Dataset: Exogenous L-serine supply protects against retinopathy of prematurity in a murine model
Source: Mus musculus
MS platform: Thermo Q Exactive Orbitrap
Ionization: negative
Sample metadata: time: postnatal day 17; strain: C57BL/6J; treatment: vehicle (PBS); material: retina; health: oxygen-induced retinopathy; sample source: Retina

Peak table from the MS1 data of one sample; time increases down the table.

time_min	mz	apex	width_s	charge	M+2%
0.12	113.0536	7.9e4	5	-	-
0.12	71.0125	5.7e4	11	-	-
0.12	269.2473	5.4e4	27	-	-
0.12	330.9985	4.5e4	7	-	-
0.12	179.0552	4.0e4	5	-	-
0.12	128.0702	3.1e4	8	-	-
0.12	257.2383	2.9e4	41	-	-
0.12	112.0714	2.4e4	5	-	-
0.12	138.0181	2.2e4	9	-	-
0.12	212.8332	2.1e4	27	-	-
0.12	112.0284	2.0e4	7	-	-
0.12	231.0048	1.9e4	7	-	-
0.12	147.0184	1.5e4	8	-	-
0.12	575.1951	1.2e4	10	-	-
0.14	72.0078	4.2e4	16	-	-
0.14	94.9957	3.5e4	14	-	-
0.14	94.9621	3.0e4	9	-	-
0.14	163.1112	2.7e4	14	-	-
0.14	137.0260	1.7e4	50	-	-
0.14	223.0268	1.2e4	7	-	-
0.16	173.9559	6.8e4	29	1	-
0.16	194.9383	6.2e4	29	-	-
0.16	292.8901	5.6e4	27	-	-
0.16	310.9006	4.6e4	12	-	-
0.16	499.1482	3.9e4	12	-	-
0.16	210.9123	1.7e4	25	-	-
0.16	293.8896	1.5e4	18	-	-
0.16	82.9528	1.3e4	20	-	-
0.20	194.9043	1.0e5	29	-	-
0.20	96.9761	8.5e4	187	-	-
0.20	174.9532	4.2e4	23	-	-
0.20	155.9453	3.1e4	26	-	-
0.20	471.1166	1.9e4	8	-	-
0.20	139.0055	1.7e4	34	-	-
0.20	256.9597	1.5e4	29	-	-
0.20	234.9201	1.4e4	13	-	-
0.20	293.1780	1.3e4	13	-	-
0.22	485.1322	3.7e4	12	-	-
0.22	513.1632	3.1e4	47	-	-
0.22	235.9521	1.6e4	14	-	-
0.25	166.9821	6.2e4	157	-	-
0.25	125.8986	3.3e4	43	-	-
0.25	279.2316	2.4e4	27	-	-
0.25	195.9043	1.9e4	17	-	-
0.27	233.9228	1.8e4	33	-	-
0.29	76.0027	1.8e4	22	-	-
0.29	117.9272	1.5e4	20	-	-
0.31	78.3914	1.3e4	11	-	-
0.36	117.0192	4.3e4	11	-	-
0.36	327.1894	1.3e4	33	-	-
0.36	127.8958	1.2e4	22	-	-
0.42	94.9624	2.9e4	22	-	-
0.42	214.8314	2.0e4	26	-	-
0.42	207.0106	2.0e4	81	-	-
0.42	134.9716	1.5e4	18	-	-
0.42	221.0292	1.4e4	33	-	-
0.49	138.0293	4.8e4	34	-	-
0.49	222.0144	1.6e4	12	-	-
0.49	684.5287	1.3e4	8	-	-
0.49	86.0315	1.2e4	7	-	-
0.51	341.1942	3.7e4	77	-	-
0.51	107.9327	3.3e4	50	-	-
0.51	134.0544	3.2e4	9	-	-
0.51	84.7621	2.8e4	21	-	-
0.51	94.9962	2.5e4	13	-	-
0.51	906.1935	1.3e4	41	-	-
0.51	828.2867	1.3e4	11	-	-
0.53	83.0374	1.6e4	39	-	-
0.56	107.0599	2.2e4	26	-	-
0.56	204.0511	1.7e4	25	-	-
0.56	153.0766	1.5e4	28	-	-
0.56	155.0446	1.4e4	13	-	-
0.58	142.0395	1.0e5	9	-	-
0.58	169.0504	1.0e5	16	-	-
0.58	174.0657	9.8e4	77	-	-
0.58	93.0081	9.5e4	57	-	-
0.58	239.1036	7.9e4	90	-	-
0.58	199.0609	7.0e4	7	-	-
0.58	230.1032	6.6e4	55	-	-
0.58	158.0344	6.5e4	8	-	-
0.58	215.0924	5.2e4	13	-	-
0.58	172.0500	4.7e4	8	-	-
0.58	170.0708	4.7e4	11	-	-
0.58	232.0825	4.1e4	90	-	-
0.58	179.0922	3.8e4	30	-	-
0.58	195.0660	3.7e4	30	-	-
0.58	203.0559	3.7e4	12	-	-
0.58	226.1083	3.6e4	30	-	-
0.58	222.0771	3.6e4	8	-	-
0.58	119.0473	3.4e4	19	-	-
0.58	215.1035	3.4e4	26	-	-
0.58	269.1143	3.3e4	29	-	-
0.58	219.0873	3.0e4	21	-	-
0.58	254.1033	2.8e4	8	-	-
0.58	244.1189	2.7e4	83	-	-
0.58	230.0669	2.6e4	21	-	-
0.58	268.0940	2.5e4	43	-	-
0.58	153.0653	2.4e4	59	-	-
0.58	235.0723	2.3e4	21	-	-
0.58	294.1096	2.2e4	49	-	-
0.58	271.0935	2.2e4	19	-	-
0.58	78.3912	2.1e4	67	-	-
0.58	84.7629	2.0e4	16	-	-
0.58	281.1142	2.0e4	46	-	-
0.58	156.0300	1.7e4	28	-	-
0.60	160.0612	1.0e5	110	-	-
0.60	211.0722	1.0e5	95	-	-
0.60	203.0922	1.0e5	16	-	-
0.60	191.0922	1.0e5	118	-	-
0.60	158.0707	9.5e4	25	-	-
0.60	135.0661	9.0e4	104	-	-
0.60	148.0612	9.0e4	119	-	-
0.60	243.0985	8.8e4	94	-	-
0.60	201.0878	8.7e4	8	-	-
0.60	164.0813	8.6e4	164	-	-
0.60	199.0722	8.5e4	90	-	-
0.60	200.0562	7.9e4	29	-	-
0.60	164.0449	7.7e4	105	-	-
0.60	229.0828	7.6e4	103	-	-
0.60	188.0926	7.5e4	78	-	-
0.60	176.0562	7.4e4	101	-	-
0.60	227.1036	7.2e4	24	-	-
0.60	176.0813	7.0e4	25	-	-
0.60	255.0986	6.7e4	102	-	-
0.60	146.0456	6.6e4	24	-	-
0.60	187.0721	6.6e4	95	-	-
0.60	166.0606	6.5e4	128	-	-
0.60	147.0296	6.3e4	46	-	-
0.60	193.0715	6.1e4	94	-	-
0.60	241.0828	5.9e4	92	-	-
0.60	191.0559	5.9e4	135	-	-
0.60	224.0927	5.9e4	51	-	-
0.60	159.0296	5.8e4	98	-	-
0.60	197.0817	5.6e4	24	-	-
0.60	242.1033	5.5e4	25	-	-
0.60	170.0456	5.4e4	50	-	-
0.60	226.0720	5.4e4	15	-	-
0.60	119.0348	4.7e4	46	-	-
0.60	217.0828	4.6e4	17	-	-
0.60	213.0766	4.4e4	9	-	-
0.60	197.0565	4.4e4	8	-	-
0.60	149.0816	4.3e4	43	-	-
0.60	251.1036	4.3e4	24	-	-
0.60	214.1084	4.0e4	7	-	-
0.60	253.0829	4.0e4	13	-	-
0.60	178.0718	3.9e4	89	-	-
0.60	180.0763	3.8e4	110	-	-
0.60	177.0402	3.7e4	21	-	-
0.60	187.0973	3.7e4	28	-	-
0.60	231.0985	3.6e4	59	-	-
0.60	218.0668	3.5e4	19	-	-
0.60	139.0610	3.4e4	89	-	-
0.60	192.0875	3.3e4	94	-	-
0.60	215.0671	3.3e4	25	-	-
0.60	174.0405	3.2e4	46	-	-
0.60	245.1142	3.1e4	21	-	-
0.60	227.0671	3.0e4	12	-	-
0.60	185.0565	2.7e4	17	-	-
0.60	190.0606	2.7e4	20	-	-
0.60	173.0565	2.6e4	21	-	-
0.60	291.1098	2.6e4	8	-	-
0.60	246.0982	2.5e4	25	-	-
0.60	96.0441	2.5e4	20	-	-
0.60	241.1192	2.4e4	16	-	-
0.60	192.0763	2.3e4	8	-	-
0.60	221.1029	2.2e4	12	-	-
0.60	234.0982	2.1e4	62	-	-
0.60	226.0913	2.1e4	52	-	-
0.60	178.0970	2.0e4	63	-	-
0.60	93.0193	1.9e4	17	-	-
0.60	217.1080	1.9e4	21	-	-
0.60	206.1031	1.9e4	21	-	-
0.60	273.1093	1.9e4	12	-	-
0.60	242.1145	1.8e4	13	-	-
0.60	192.0510	1.8e4	17	-	-
0.60	265.1194	1.7e4	29	-	-
0.60	215.0558	1.6e4	13	-	-
0.60	308.1250	1.4e4	19	-	-
0.60	143.0810	1.3e4	23	-	-
0.62	117.0192	9.8e4	94	-	-
0.62	151.0609	8.0e4	143	-	-
0.62	137.0453	6.7e4	123	-	-
0.62	79.0289	6.3e4	9	-	-
0.62	164.0562	5.4e4	90	-	-
0.62	104.0240	5.3e4	42	-	-
0.62	69.0081	5.0e4	114	-	-
0.62	95.0601	4.3e4	37	-	-
0.62	154.0605	3.5e4	38	-	-
0.62	78.3920	2.9e4	16	-	-
0.62	167.0559	2.7e4	49	-	-
0.62	267.2316	2.5e4	37	-	-
0.62	69.9232	2.1e4	39	-	-
0.62	222.0169	2.0e4	39	-	-
0.62	88.4963	1.9e4	48	-	-
0.62	96.9835	1.9e4	154	-	-
0.62	105.0318	1.8e4	56	-	-
0.65	107.0551	4.2e4	16	-	-
0.65	299.1474	1.7e4	24	-	-
0.67	178.9822	1.9e4	146	-	-
0.67	134.9715	1.6e4	12	-	-
0.69	240.0876	5.0e4	13	-	-
0.69	164.0643	4.5e4	96	-	-
0.69	212.0563	3.1e4	33	-	-
0.69	259.0935	2.9e4	15	-	-
0.69	181.0715	2.8e4	73	-	-
0.69	249.0879	2.7e4	23	-	-
0.69	279.1098	2.4e4	13	-	-
0.69	149.0340	2.3e4	24	-	-
0.69	280.0938	1.8e4	18	-	-
0.69	166.0970	1.7e4	36	-	-
0.69	201.0960	1.6e4	33	-	-
0.69	257.0779	1.5e4	17	-	-
0.69	828.3152	1.4e4	7	-	-
0.71	115.0287	8.8e4	14	-	-
0.71	182.0456	7.0e4	62	-	-
0.71	223.0722	6.2e4	24	-	-
0.71	178.0606	6.1e4	78	-	-
0.71	218.1032	5.8e4	103	-	-
0.71	205.0716	5.7e4	34	-	-
0.71	117.0443	5.4e4	37	-	-
0.71	266.1146	4.8e4	22	-	-
0.71	181.0504	4.5e4	26	-	-
0.71	185.0453	4.3e4	50	-	-
0.71	267.0986	3.9e4	22	-	-
0.71	176.0926	3.8e4	24	-	-
0.71	129.0443	3.7e4	16	-	-
0.71	176.0449	3.6e4	67	-	-
0.71	264.0990	3.5e4	15	-	-
0.71	148.0693	3.3e4	16	-	-
0.71	141.0191	3.2e4	7	-	-
0.71	186.0658	3.1e4	15	-	-
0.71	253.1194	3.1e4	16	-	-
0.71	119.0429	3.1e4	78	-	-
0.71	152.0813	3.0e4	131	-	-
0.71	217.0716	3.0e4	17	-	-
0.71	208.0613	2.8e4	8	-	-
0.71	276.0989	2.8e4	17	-	-
0.71	120.0426	2.7e4	55	-	-
0.71	160.0864	2.7e4	30	-	-
0.71	129.0317	2.4e4	28	-	-
0.71	236.0926	2.3e4	17	-	-
0.71	227.0923	2.3e4	16	-	-
0.71	296.1251	2.3e4	30	-	-
0.71	256.0938	2.3e4	33	-	-
0.71	103.0287	2.3e4	29	-	-
0.71	205.1080	2.2e4	98	-	-
0.71	163.0690	2.1e4	32	-	-
0.71	238.1083	1.9e4	12	-	-
0.71	231.0872	1.9e4	26	-	-
0.71	256.1190	1.8e4	20	-	-
0.71	285.1091	1.7e4	20	-	-
0.71	154.0395	1.7e4	10	-	-
0.71	185.0646	1.6e4	43	-	-
0.71	248.1139	1.6e4	18	-	-
0.71	209.0566	1.4e4	30	-	-
0.71	353.9850	1.4e4	49	-	-
0.73	196.9705	1.4e4	7	-	-
0.78	311.2942	2.0e4	20	-	-
0.78	256.9598	1.4e4	14	-	-
0.80	107.0546	4.4e4	78	-	-
0.80	134.0536	3.6e4	17	-	-
0.80	212.8333	2.1e4	92	-	-
0.80	222.0182	1.7e4	9	-	-
0.80	130.0270	1.3e4	10	-	-
0.82	203.0671	2.0e4	33	-	-
0.82	148.0864	1.6e4	27	-	-
0.82	163.1112	1.5e4	60	-	-
0.82	188.0644	1.4e4	17	-	-
0.82	194.0557	1.3e4	25	-	-
0.84	84.7628	2.4e4	22	-	-
0.84	214.8314	1.9e4	23	-	-
0.84	233.9229	1.8e4	10	-	-
0.84	575.1959	1.8e4	9	-	-
0.84	210.9123	1.4e4	22	-	-
0.86	82.9528	1.8e4	43	-	-
0.86	150.9963	1.8e4	61	-	-
0.86	323.1672	1.5e4	7	-	-
0.86	341.2053	1.3e4	17	-	-
0.89	222.0198	1.2e4	9	-	-
0.91	143.0811	1.5e4	34	-	-
0.91	245.0777	1.4e4	20	-	-
0.95	215.0753	1.2e4	6	-	-
0.97	162.0405	1.6e4	18	-	-
0.97	109.0598	1.4e4	114	-	-
0.97	165.0654	1.3e4	17	-	-
0.99	188.0814	3.4e4	43	-	-
0.99	166.0970	1.3e4	26	-	-
1.02	137.0705	3.4e4	89	-	-
1.02	242.0781	1.3e4	12	-	-
1.02	575.2264	1.3e4	8	-	-
1.04	156.9427	2.5e4	12	-	-
1.04	228.0988	2.1e4	66	-	-
1.04	134.8633	1.7e4	30	-	-
1.06	191.0752	1.9e4	90	-	-
1.08	263.1037	1.7e4	27	-	-
1.08	186.0850	1.6e4	58	-	-
1.10	133.9902	4.2e4	154	-	-
1.10	78.3915	2.2e4	22	-	-
1.10	88.4965	1.9e4	52	-	-
1.10	299.1474	1.8e4	76	-	-
1.10	233.9832	1.8e4	85	-	-
1.10	134.9716	1.7e4	23	-	-
1.10	353.9882	1.5e4	13	-	-
1.10	187.2331	1.4e4	25	-	-
1.10	271.0936	1.3e4	10	-	-
1.12	209.0818	1.3e4	13	-	-
1.12	162.0487	1.2e4	14	-	-
1.15	237.0880	9.2e4	91	-	-
1.15	143.0348	8.4e4	45	-	-
1.15	172.0693	5.8e4	16	-	-
1.15	257.1142	5.1e4	57	-	-
1.15	189.0878	4.6e4	98	-	-
1.15	107.0151	4.5e4	17	-	-
1.15	199.0803	4.2e4	25	-	-
1.15	144.0425	3.7e4	34	-	-
1.15	226.0832	3.5e4	53	-	-
1.15	240.0989	3.5e4	90	-	-
1.15	206.0668	3.4e4	70	-	-
1.15	149.0704	2.9e4	70	-	-
1.15	199.0974	2.9e4	73	-	-
1.15	254.1146	2.6e4	26	-	-
1.15	84.7636	2.5e4	26	-	-
1.15	185.0691	2.5e4	53	-	-
1.15	132.0285	2.4e4	35	-	-
1.15	238.0721	2.2e4	9	-	-
1.15	629.3054	2.2e4	27	-	-
1.15	285.1092	2.2e4	9	-	-
1.15	153.0766	2.2e4	5	-	-
1.15	96.0190	2.1e4	52	-	-
1.15	323.1671	2.1e4	14	-	-
1.15	284.1252	2.0e4	59	-	-
1.15	235.0723	1.9e4	48	-	-
1.15	211.0803	1.9e4	32	-	-
1.15	279.6927	1.9e4	61	-	-
1.15	157.3284	1.9e4	29	-	-
1.15	258.1095	1.6e4	61	-	-
1.15	396.8637	1.5e4	8	-	-
1.15	109.0186	1.5e4	145	-	-
1.15	91.0131	1.4e4	14	-	-
1.15	146.0473	1.3e4	29	-	-
1.15	69.8973	1.3e4	41	-	-
1.15	145.0140	1.2e4	26	-	-
1.15	171.0298	1.2e4	13	-	-
1.17	88.4968	2.4e4	18	-	-
1.17	239.0673	1.9e4	43	-	-
1.17	83.0374	1.6e4	58	-	-
1.17	205.0827	1.3e4	26	-	-
1.19	121.0123	3.5e4	158	-	-
1.19	78.3920	2.6e4	13	-	-
1.19	100.6897	2.1e4	34	-	-
1.19	117.9271	1.7e4	17	-	-
1.19	115.5869	1.5e4	39	-	-
1.19	144.0187	1.3e4	24	-	-
1.19	201.0960	1.3e4	12	-	-
1.19	226.5516	1.2e4	90	-	-
1.19	122.0607	1.2e4	5	-	-
1.19	137.0259	1.2e4	23	-	-
1.21	221.1029	1.6e4	25	-	-
1.21	313.1741	1.4e4	8	-	-
1.21	309.1515	1.2e4	21	-	-
1.23	128.0338	1.4e4	15	-	-
1.26	126.9689	8.2e4	408	-	-
1.26	313.1631	5.0e4	29	-	-
1.26	336.8970	4.2e4	28	-	-
1.26	137.0534	3.0e4	54	-	-
1.26	84.7647	2.3e4	16	-	-
1.26	158.0582	1.7e4	12	-	-
1.26	238.1084	1.6e4	32	-	-
1.26	183.0101	1.6e4	40	-	-
1.26	293.1256	1.5e4	14	-	-
1.26	210.9124	1.5e4	13	-	-
1.28	327.1787	4.2e4	84	-	-
1.28	84.0271	3.9e4	119	-	-
1.28	156.9391	2.6e4	93	-	-
1.28	108.0440	2.0e4	24	-	-
1.28	276.0989	1.9e4	18	-	-
1.28	83.0099	1.6e4	48	-	-
1.28	256.9597	1.5e4	43	-	-
1.28	69.9239	1.4e4	25	-	-
1.30	128.9660	3.2e4	133	-	-
1.30	222.0194	2.2e4	22	-	-
1.30	353.9852	1.7e4	44	-	-
1.30	157.3270	1.7e4	93	-	-
1.30	78.3606	1.5e4	87	-	-
1.30	327.1895	1.4e4	10	-	-
1.30	115.5879	1.2e4	21	-	-
1.32	125.0534	1.9e4	111	-	-
1.32	83.0431	1.8e4	36	-	-
1.32	168.0399	1.6e4	20	-	-
1.32	153.0290	1.6e4	24	-	-
1.32	195.0872	1.6e4	98	-	-
1.32	72.9918	1.6e4	16	-	-
1.32	141.0289	1.5e4	11	-	-
1.32	215.0753	1.4e4	21	-	-
1.32	280.0939	1.4e4	9	-	-
1.37	91.0119	1.3e4	23	-	-
1.41	98.0346	5.6e4	100	-	-
1.41	108.0318	4.9e4	140	-	-
1.41	84.0441	3.3e4	120	-	-
1.41	148.0864	1.4e4	11	-	-
